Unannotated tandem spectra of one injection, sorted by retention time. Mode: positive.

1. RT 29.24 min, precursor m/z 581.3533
```text
144.944 10
162.976 9
226.285 11
227.261 10
254.188 9
267.165 25
293.188 20
325.252 13
353.309 22
362.712 25
391.234 19
393.454 10
396.141 10
409.282 16
413.383 10
421.439 13
439.438 14
484.429 10
496.322 32
507.779 11
508.399 12
518.559 21
520.087 10
521.473 75
523.429 15
532.731 12
537.093 37
539.156 12
540.196 10
543.302 14
544.430 21
552.497 15
563.379 100
564.476 14
565.312 12
572.486 18
```

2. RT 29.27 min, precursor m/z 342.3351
```text
162.119 15
240.233 100
283.320 39
284.015 18
301.330 88
325.329 38
```

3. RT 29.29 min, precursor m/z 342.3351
```text
88.062 4
93.025 3
95.025 6
109.099 9
119.055 8
125.103 9
137.118 8
149.108 5
151.154 5
152.121 6
167.104 7
195.226 8
211.197 25
221.135 5
225.150 24
233.110 18
234.232 4
239.300 7
240.267 93
243.131 32
245.258 11
255.179 14
274.020 12
283.127 22
287.268 17
296.146 9
297.301 8
299.121 7
308.298 16
311.145 5
314.185 6
325.391 100
326.314 26
```

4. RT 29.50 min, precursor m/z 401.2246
```text
283.263 3
289.100 2
290.102 1
311.295 4
312.298 10
313.302 2
345.162 31
346.165 18
401.224 100
```

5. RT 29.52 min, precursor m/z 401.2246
```text
117.053 4
203.169 4
220.176 3
226.205 5
233.266 5
258.252 5
283.261 23
307.182 4
311.343 42
312.337 96
313.284 10
326.228 5
339.315 7
342.158 5
344.343 3
345.183 97
346.190 100
347.176 4
356.300 4
357.207 6
367.292 8
368.363 4
383.313 8
384.426 24
385.192 20
```

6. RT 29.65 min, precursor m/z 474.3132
```text
325.346 4
362.122 10
417.461 5
418.258 100
455.841 3
456.676 7
457.341 70
```

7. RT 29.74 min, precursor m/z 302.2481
```text
149.189 4
169.218 18
192.060 16
204.215 19
215.193 12
220.939 6
224.851 18
240.217 13
242.267 11
244.059 7
246.144 14
257.209 12
260.096 10
260.927 10
267.155 11
283.945 77
285.192 100
```

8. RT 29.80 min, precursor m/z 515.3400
```text
200.846 6
211.011 6
236.964 12
276.926 8
300.308 10
321.394 8
355.280 7
357.245 10
384.429 7
389.218 9
396.958 12
402.377 6
413.427 12
427.304 7
429.299 6
430.280 24
439.521 8
455.261 39
456.654 11
457.353 24
458.274 6
459.417 89
468.846 6
469.507 6
471.027 12
472.412 22
473.540 8
474.197 6
478.915 10
479.522 9
481.517 6
486.775 6
495.676 7
497.364 100
498.325 33
506.573 12
```

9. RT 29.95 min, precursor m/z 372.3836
```text
88.053 3
100.111 6
122.128 3
128.880 5
130.047 11
139.090 4
147.111 14
152.092 4
168.035 6
202.051 4
202.951 4
233.268 4
259.186 9
271.298 6
280.130 5
283.235 34
284.101 5
288.217 9
290.104 11
291.077 4
295.211 8
296.350 97
297.231 23
300.254 39
301.320 5
309.344 9
314.044 19
316.207 8
317.200 8
327.198 35
337.298 5
354.361 100
355.434 71
356.242 19
363.275 6
372.381 79
```

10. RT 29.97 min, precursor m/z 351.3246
```text
95.091 6
99.056 3
109.106 7
111.005 5
123.133 13
125.123 5
137.172 4
141.100 5
151.137 4
155.160 8
177.185 5
181.051 4
189.169 6
193.149 9
196.203 5
207.167 7
211.263 6
225.184 3
231.284 3
235.243 14
247.280 3
251.269 6
277.337 7
291.271 12
292.264 7
306.991 8
309.335 10
315.356 34
323.374 6
333.386 100
334.197 5
341.923 5
```

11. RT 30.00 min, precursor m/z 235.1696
```text
109.136 7
111.069 7
118.068 100
123.093 14
135.164 4
151.098 16
159.058 3
161.147 9
165.110 8
179.217 23
189.189 5
192.992 4
200.193 4
217.219 54
```

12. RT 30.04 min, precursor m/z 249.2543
```text
118.053 25
123.079 5
132.083 100
133.064 5
160.174 8
161.145 7
176.073 30
207.160 6
231.231 10
```

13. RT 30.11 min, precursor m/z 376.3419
```text
91.113 69
107.957 65
128.953 100
156.014 63
176.124 67
216.868 84
239.997 64
```

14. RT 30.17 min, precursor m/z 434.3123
```text
123.082 7
155.139 11
182.869 9
209.240 8
211.194 8
220.144 7
223.128 15
229.096 6
242.102 6
267.182 7
278.038 9
283.174 5
290.261 11
291.267 11
294.336 8
305.359 6
316.184 8
320.072 12
321.239 35
322.961 54
345.289 11
347.321 6
350.149 9
357.310 5
371.362 13
372.167 10
374.280 24
376.440 41
388.839 14
399.098 68
402.353 7
405.247 9
415.897 27
416.739 66
417.484 100
418.161 10
```

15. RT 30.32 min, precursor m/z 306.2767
```text
95.081 11
97.070 9
109.025 11
110.087 14
134.121 4
137.122 26
156.090 16
202.194 13
205.163 15
207.193 10
220.216 14
221.119 17
222.191 19
243.187 29
246.164 31
248.212 16
251.078 9
261.190 35
264.971 26
278.347 26
288.220 100
289.326 81
292.294 41
297.082 19
```

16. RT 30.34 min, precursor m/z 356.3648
```text
137.061 5
202.195 7
211.196 5
233.172 4
254.306 5
269.166 4
282.259 3
295.327 8
296.322 12
300.311 7
301.368 5
310.363 6
326.284 8
338.399 100
339.301 5
```

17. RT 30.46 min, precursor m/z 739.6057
```text
184.052 16
381.350 10
385.157 10
397.301 12
398.419 23
399.448 80
405.364 12
419.392 18
433.413 21
437.490 14
486.517 12
490.343 17
498.370 25
567.431 47
576.509 12
581.538 10
585.434 20
599.832 13
613.403 18
654.561 27
655.180 20
665.406 16
667.297 27
679.747 25
680.627 61
681.861 65
683.553 30
696.422 44
697.179 10
703.342 13
707.648 29
709.359 47
710.487 20
721.805 100
722.600 15
739.608 72
```

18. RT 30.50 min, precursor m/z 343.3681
```text
81.054 12
82.097 3
83.104 3
97.096 6
111.152 4
114.984 3
123.046 5
124.844 4
131.078 8
149.075 7
154.103 7
161.099 9
169.176 3
173.129 4
179.129 4
187.152 4
201.947 4
206.249 4
207.208 6
214.150 6
215.225 11
217.231 3
221.196 5
227.109 5
243.269 5
245.255 6
259.220 5
260.256 3
261.192 4
283.352 15
285.354 4
286.284 4
293.355 29
299.355 4
311.308 100
312.308 5
```

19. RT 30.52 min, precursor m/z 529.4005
```text
181.069 12
219.243 23
229.271 34
245.747 10
263.265 12
325.272 12
329.263 9
359.422 9
369.261 11
371.365 25
399.405 13
403.410 10
411.453 10
412.703 20
427.761 9
432.372 13
444.017 14
448.531 14
456.379 14
465.271 11
469.747 14
471.501 59
473.481 26
483.572 14
484.332 12
485.459 18
488.197 12
493.509 24
494.500 61
499.322 78
511.548 100
512.615 79
513.697 12
519.992 23
520.934 21
521.778 15
```

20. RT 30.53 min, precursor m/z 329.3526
```text
98.119 6
98.984 100
100.005 7
128.954 10
174.993 15
183.065 8
189.128 7
209.098 8
226.886 20
268.264 15
```

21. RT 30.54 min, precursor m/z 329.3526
```text
98.926 9
121.066 6
125.049 5
132.105 5
141.124 10
153.069 6
159.148 8
173.104 5
175.109 14
177.024 18
187.169 10
197.158 22
203.141 26
205.213 7
209.253 26
215.025 8
231.188 7
239.190 9
241.268 13
245.265 21
249.233 6
250.988 90
253.043 100
255.252 20
263.281 6
265.209 5
270.319 14
273.270 9
284.353 99
286.126 6
288.301 6
294.266 9
299.814 9
311.367 85
312.299 17
313.230 7
```

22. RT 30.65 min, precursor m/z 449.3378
```text
95.086 87
151.148 63
245.241 65
283.990 62
336.324 89
392.390 100
431.395 70
```

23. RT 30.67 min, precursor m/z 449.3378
```text
122.994 3
137.979 3
151.159 5
154.942 4
249.251 3
291.202 3
346.736 4
361.346 3
365.403 9
376.277 10
389.288 23
391.394 24
403.389 5
407.338 4
413.466 15
431.345 100
433.206 7
```

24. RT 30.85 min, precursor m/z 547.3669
```text
195.160 4
263.134 6
276.224 5
291.224 7
303.298 7
305.281 9
358.251 5
371.293 4
378.402 5
385.302 14
387.369 6
401.152 5
425.435 8
428.418 34
433.461 10
435.426 4
457.436 10
459.290 5
466.353 11
471.166 9
472.505 7
473.454 8
477.580 9
479.768 5
485.301 6
487.314 26
488.471 22
489.390 27
490.292 4
491.422 21
505.600 13
510.493 5
512.353 4
517.671 8
529.478 100
530.565 36
```

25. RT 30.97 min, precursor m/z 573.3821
```text
218.180 14
246.085 9
255.141 20
268.164 8
269.336 12
295.361 7
299.126 6
305.252 6
311.277 10
327.223 19
363.265 11
383.220 7
385.306 13
397.336 7
415.382 26
418.478 7
425.404 13
435.656 8
447.281 15
459.298 14
461.513 17
485.234 11
488.185 32
498.487 6
513.413 24
515.454 61
516.769 15
529.193 6
530.662 11
541.636 20
544.630 14
553.766 35
554.939 55
555.799 100
556.521 24
561.734 10
```

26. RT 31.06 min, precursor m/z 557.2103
```text
183.180 11
339.990 10
538.581 6
540.043 100
```

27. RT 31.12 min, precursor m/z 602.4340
```text
142.169 7
162.025 9
258.175 8
275.231 11
314.219 10
344.720 7
346.317 7
357.314 7
414.336 13
428.990 7
440.809 6
455.459 9
459.427 13
468.407 5
471.518 6
475.527 6
477.583 9
490.349 6
504.351 6
505.650 20
509.886 14
511.517 7
515.425 100
517.489 10
525.285 15
529.532 16
530.353 8
543.501 7
547.544 16
549.712 10
555.492 13
567.860 9
583.726 11
584.636 53
585.604 17
594.100 43
```

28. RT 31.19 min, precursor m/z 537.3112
```text
237.047 6
245.203 3
269.095 7
281.078 14
282.141 20
300.187 9
339.183 10
343.827 4
415.374 16
445.500 4
446.437 3
463.428 12
476.745 4
477.389 13
478.906 15
481.480 7
493.184 9
501.480 4
503.428 6
504.170 38
505.411 3
519.566 97
520.265 100
```

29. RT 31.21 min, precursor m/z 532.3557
```text
122.896 10
188.126 5
241.207 5
265.967 13
271.269 6
284.698 14
299.142 6
313.205 5
364.334 6
386.065 4
389.235 6
399.415 4
402.710 7
412.257 6
413.732 16
419.188 5
445.441 12
447.210 10
465.496 7
471.363 13
472.476 15
473.252 24
474.452 49
475.489 49
476.462 100
487.370 7
488.346 13
489.273 5
491.364 7
497.539 23
504.293 5
511.991 8
513.462 9
514.541 85
515.529 57
523.329 8
```

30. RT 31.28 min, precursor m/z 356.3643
```text
90.090 5
102.951 5
128.855 6
139.170 7
163.020 8
175.086 14
177.022 4
200.158 4
203.024 10
206.115 3
208.064 6
210.909 7
227.264 4
230.139 11
264.303 8
267.072 8
268.069 23
270.977 7
272.330 12
278.832 10
282.351 17
289.136 5
291.287 8
295.278 5
296.313 42
299.263 10
311.059 21
312.101 24
314.227 7
315.291 8
320.128 4
321.275 4
325.153 16
327.239 7
328.393 6
339.236 100
```

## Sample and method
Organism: Homo sapiens
Mass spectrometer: LTQ Orbitrap Velos
Preparation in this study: MPLEx chloroform/methanol extraction of cells; lipid (organic) phase dried and analysed by LC-MS/MS on an LTQ Orbitrap Velos, HSS T3 column, positive mode.
Method: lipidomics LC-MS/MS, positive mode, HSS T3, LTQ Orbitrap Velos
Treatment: mock infection (no virus)
Material: primary lung fibroblasts
Time: 0 h
Study: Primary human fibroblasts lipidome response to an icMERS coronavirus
